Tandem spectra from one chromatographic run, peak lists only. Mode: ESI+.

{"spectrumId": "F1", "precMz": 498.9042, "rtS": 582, "mzs": [90.9758, 158.9652, 184.8885, 226.9208, 226.9510, 284.8170, 294.9268, 362.9247, 430.9141, 496.2812], "intensities": [30, 45, 18, 14, 100, 12, 12, 33, 15, 11]}

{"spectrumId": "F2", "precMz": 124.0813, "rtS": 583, "mzs": [83.0589, 84.0513, 107.0589], "intensities": [100, 54, 76]}

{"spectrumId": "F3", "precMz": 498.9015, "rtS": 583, "mzs": [90.9751, 101.0700, 158.9652, 184.8849, 208.9009, 226.9498, 227.9482, 252.8787, 294.9371, 497.2937], "intensities": [33, 6, 50, 7, 6, 100, 6, 9, 12, 7]}

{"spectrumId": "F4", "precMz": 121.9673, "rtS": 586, "mzs": [105.0702, 107.0684, 121.9653], "intensities": [5, 5, 100]}

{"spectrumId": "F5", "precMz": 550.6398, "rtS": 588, "mzs": [158.9671, 183.1062, 207.1476, 275.9368, 296.3253, 298.3490, 345.2457, 381.1646, 491.3336, 547.9800], "intensities": [29, 22, 16, 15, 17, 100, 16, 17, 25, 18]}

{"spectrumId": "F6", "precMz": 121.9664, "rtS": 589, "mzs": [121.9663, 122.0760, 122.0992], "intensities": [100, 7, 8]}

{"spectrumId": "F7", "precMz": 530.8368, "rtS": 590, "mzs": [90.9758, 158.9652, 190.8994, 226.9522, 346.0298, 362.9317, 510.1623, 512.1588, 528.1597, 529.1698], "intensities": [18, 23, 6, 100, 7, 4, 9, 5, 7, 8]}

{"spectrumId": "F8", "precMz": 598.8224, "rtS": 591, "mzs": [90.9748, 158.9635, 226.9513, 294.9369, 362.9247, 363.9440, 430.9086, 484.9186, 596.3882, 596.5395], "intensities": [12, 31, 100, 12, 44, 6, 14, 9, 8, 7]}

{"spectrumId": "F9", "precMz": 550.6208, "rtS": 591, "mzs": [107.9698, 134.9986, 158.9617, 211.0514, 216.9224, 226.9592, 243.9400, 296.3240, 298.3472, 299.3598], "intensities": [24, 19, 20, 20, 47, 35, 28, 19, 100, 21]}

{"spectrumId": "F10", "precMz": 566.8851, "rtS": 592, "mzs": [158.9628, 161.0220, 184.8918, 226.9500, 227.9532, 267.1289, 294.9400, 362.9264, 363.9157, 430.9104], "intensities": [44, 11, 21, 100, 15, 12, 52, 30, 12, 26]}

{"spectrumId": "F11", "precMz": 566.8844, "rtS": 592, "mzs": [90.9751, 158.9658, 200.9596, 226.9522, 227.9546, 294.9341, 310.3065, 362.9291, 430.9131, 564.6140], "intensities": [14, 49, 10, 100, 11, 13, 16, 57, 13, 11]}

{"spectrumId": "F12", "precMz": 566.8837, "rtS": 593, "mzs": [90.9772, 158.9650, 200.9467, 226.9529, 282.2797, 310.3148, 352.7995, 362.9272, 430.9144, 563.3426], "intensities": [14, 33, 10, 100, 20, 16, 15, 31, 29, 10]}

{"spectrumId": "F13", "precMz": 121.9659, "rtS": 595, "mzs": [93.9555, 98.9491, 121.9658], "intensities": [7, 6, 100]}

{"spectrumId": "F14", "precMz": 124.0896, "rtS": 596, "mzs": [97.0770, 107.0572, 124.0864], "intensities": [1, 1, 100]}

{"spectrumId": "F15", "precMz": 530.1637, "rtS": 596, "mzs": [90.9777, 158.9617, 190.9062, 226.9510, 227.9604, 294.9341, 346.0316, 510.1472, 512.1425, 528.1611], "intensities": [33, 21, 5, 100, 6, 6, 7, 7, 6, 19]}

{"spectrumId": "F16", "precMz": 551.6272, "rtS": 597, "mzs": [216.9225, 218.9235, 226.9535, 252.9728, 263.9522, 296.3348, 298.3476, 299.3549, 459.4252, 481.1626], "intensities": [98, 41, 100, 34, 34, 52, 99, 52, 32, 33]}

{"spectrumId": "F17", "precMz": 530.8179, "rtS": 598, "mzs": [90.9745, 158.9638, 226.9083, 226.9517, 294.9380, 396.9864, 510.1612, 512.1614, 528.1609, 529.1682], "intensities": [38, 47, 11, 100, 11, 9, 9, 22, 10, 10]}

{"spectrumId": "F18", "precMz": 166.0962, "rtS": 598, "mzs": [80.9464, 84.0416, 96.0761, 124.0863, 125.0395, 125.0823, 132.0443, 147.9329, 148.0836, 166.0993], "intensities": [6, 11, 4, 58, 4, 27, 5, 5, 3, 100]}

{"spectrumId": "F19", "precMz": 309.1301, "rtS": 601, "mzs": [90.9755, 99.0795, 125.0229, 152.9719, 170.0339, 181.0901, 206.0387, 268.9991, 285.0258, 309.1300], "intensities": [13, 9, 11, 10, 8, 6, 9, 7, 6, 100]}

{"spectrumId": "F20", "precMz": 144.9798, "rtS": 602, "mzs": [105.0679, 121.9654, 122.9743, 123.9660, 131.9618, 144.9808], "intensities": [1, 100, 3, 2, 11, 22]}

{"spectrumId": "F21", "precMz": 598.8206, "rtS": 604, "mzs": [87.0452, 90.9756, 158.9631, 184.8909, 226.9512, 256.9675, 294.9398, 362.9258, 368.9536, 430.9124], "intensities": [7, 17, 32, 17, 100, 18, 9, 28, 10, 8]}

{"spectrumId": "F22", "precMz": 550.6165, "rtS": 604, "mzs": [90.9746, 133.0881, 176.0339, 186.9872, 216.9255, 226.9557, 298.3484, 299.3511, 530.3538, 548.3978], "intensities": [29, 18, 18, 19, 44, 43, 100, 29, 19, 26]}

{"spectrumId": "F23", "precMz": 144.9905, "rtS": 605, "mzs": [104.9590, 121.8660, 121.9431, 121.9652, 122.9674, 123.9637, 131.9598], "intensities": [1, 1, 3, 100, 4, 6, 12]}

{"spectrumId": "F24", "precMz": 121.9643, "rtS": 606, "mzs": [82.0630, 103.9559, 121.9652], "intensities": [10, 6, 100]}

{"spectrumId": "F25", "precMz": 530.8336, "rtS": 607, "mzs": [90.9754, 158.9651, 170.0355, 200.9504, 226.9521, 348.0258, 456.0811, 510.1492, 512.1510, 528.1596], "intensities": [28, 40, 5, 7, 100, 9, 6, 6, 8, 12]}

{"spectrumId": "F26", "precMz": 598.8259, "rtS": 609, "mzs": [90.9766, 158.9650, 201.0106, 226.9526, 228.9529, 263.9554, 294.9401, 362.9284, 392.8795, 529.0347], "intensities": [29, 30, 8, 100, 9, 15, 12, 22, 9, 9]}

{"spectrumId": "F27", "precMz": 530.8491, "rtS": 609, "mzs": [90.9758, 132.9890, 158.9642, 226.9088, 226.9511, 227.9525, 294.9410, 295.0415, 512.1594, 528.1520], "intensities": [18, 4, 13, 5, 100, 6, 4, 4, 5, 5]}

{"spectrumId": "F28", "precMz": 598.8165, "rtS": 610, "mzs": [90.9759, 158.9640, 162.9982, 226.9067, 226.9518, 227.9560, 240.9699, 294.9424, 362.9246, 430.9156], "intensities": [47, 47, 15, 13, 100, 11, 11, 21, 23, 11]}

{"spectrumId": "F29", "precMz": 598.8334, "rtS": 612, "mzs": [90.9758, 120.9907, 158.9643, 226.9523, 235.9673, 294.9443, 362.8856, 362.9318, 363.9344, 430.9147], "intensities": [29, 6, 54, 100, 8, 12, 6, 21, 7, 19]}

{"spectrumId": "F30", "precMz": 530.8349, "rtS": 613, "mzs": [90.9767, 158.9640, 195.9718, 226.9246, 226.9533, 294.9434, 510.1566, 512.1520, 528.1700, 529.1630], "intensities": [57, 23, 6, 13, 100, 7, 6, 12, 15, 7]}

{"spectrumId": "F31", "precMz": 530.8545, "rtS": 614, "mzs": [90.9751, 158.9646, 226.9512, 294.9432, 346.0366, 510.1484, 511.1624, 513.1530, 528.1598, 529.2593], "intensities": [30, 27, 100, 8, 7, 12, 9, 8, 14, 8]}

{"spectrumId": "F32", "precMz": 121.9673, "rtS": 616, "mzs": [108.0560, 121.9648], "intensities": [9, 100]}

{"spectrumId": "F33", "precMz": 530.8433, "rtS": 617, "mzs": [90.9750, 158.9604, 226.9508, 227.9592, 456.0913, 512.1405, 513.1495, 528.1559, 529.1641, 530.8428], "intensities": [44, 36, 100, 7, 5, 9, 5, 14, 5, 5]}

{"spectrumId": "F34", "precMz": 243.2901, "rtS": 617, "mzs": [90.9733, 115.9611, 116.9725, 158.9577, 175.9547, 179.9907, 243.2880], "intensities": [45, 16, 24, 18, 18, 12, 100]}

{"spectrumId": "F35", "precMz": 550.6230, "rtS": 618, "mzs": [90.9768, 238.0126, 298.3468, 299.3490, 317.9681, 345.2414, 383.0235, 413.2302, 548.5013, 550.6274], "intensities": [4, 2, 6, 2, 2, 2, 2, 2, 2, 100]}

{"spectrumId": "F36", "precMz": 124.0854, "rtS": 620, "mzs": [79.0508, 83.0597, 124.0865], "intensities": [1, 1, 100]}

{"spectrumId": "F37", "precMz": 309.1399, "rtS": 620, "mzs": [140.9075, 171.0260, 172.9742, 174.0474, 182.2081, 240.9643, 241.0426, 290.1419, 293.2290, 307.1542], "intensities": [60, 53, 70, 60, 91, 53, 100, 58, 77, 53]}

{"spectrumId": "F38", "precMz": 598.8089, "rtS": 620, "mzs": [90.9772, 120.9862, 132.9880, 158.9633, 226.9498, 294.9416, 362.9237, 394.8837, 430.9145, 596.3798], "intensities": [23, 14, 12, 48, 100, 16, 37, 9, 15, 10]}

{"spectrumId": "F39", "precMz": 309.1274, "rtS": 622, "mzs": [157.0057, 172.0374, 172.9752, 175.0354, 196.9840, 226.9629, 251.0014, 268.1207, 270.1304, 309.1285], "intensities": [6, 8, 7, 8, 6, 12, 6, 6, 7, 100]}

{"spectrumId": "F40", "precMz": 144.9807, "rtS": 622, "mzs": [121.9653, 122.9711, 123.9628, 131.9605, 144.9816], "intensities": [100, 4, 4, 11, 29]}

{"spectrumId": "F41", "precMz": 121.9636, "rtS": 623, "mzs": [80.9271, 82.0669, 121.9640], "intensities": [5, 6, 100]}

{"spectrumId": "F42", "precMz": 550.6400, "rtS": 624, "mzs": [80.9496, 90.9770, 216.9226, 226.9508, 276.9328, 298.3470, 343.2301, 345.2336, 503.2599, 504.9509], "intensities": [21, 32, 23, 40, 29, 100, 30, 26, 22, 25]}

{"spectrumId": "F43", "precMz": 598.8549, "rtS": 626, "mzs": [90.9775, 158.9641, 226.9513, 227.9577, 294.9360, 362.9276, 368.9478, 431.9239, 504.9314, 530.9864], "intensities": [10, 41, 100, 9, 9, 37, 10, 9, 10, 10]}

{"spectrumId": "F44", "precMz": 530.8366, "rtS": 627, "mzs": [90.9744, 158.9389, 158.9633, 226.8759, 226.9518, 294.9423, 446.9767, 510.1578, 514.1605, 528.1644], "intensities": [23, 5, 29, 6, 100, 6, 5, 10, 5, 10]}

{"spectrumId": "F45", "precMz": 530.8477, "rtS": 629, "mzs": [90.9767, 158.9663, 189.0265, 226.9081, 226.9524, 346.0295, 350.0289, 510.1537, 512.1500, 514.1485], "intensities": [39, 22, 6, 7, 100, 8, 9, 12, 12, 8]}

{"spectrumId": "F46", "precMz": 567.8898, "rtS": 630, "mzs": [90.9752, 158.9635, 200.9544, 226.9095, 226.9528, 264.2691, 294.9345, 362.9286, 430.9111, 500.9932], "intensities": [19, 40, 9, 8, 100, 9, 15, 70, 50, 7]}

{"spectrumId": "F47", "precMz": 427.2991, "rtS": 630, "mzs": [90.9763, 158.9648, 223.0960, 226.9514, 227.0207, 230.9785, 255.1233, 292.9952, 325.0277, 427.2979], "intensities": [12, 38, 6, 100, 6, 6, 5, 6, 6, 29]}

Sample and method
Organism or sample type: Homo sapiens
Mass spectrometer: impact
Sample: method: C18 reverse phase, ESI positive, Maxis Impact HD; material: feces; extract: ethanol-water (9:1); clinical group: healthy; time: day 12
Title: Malawi Legume Study
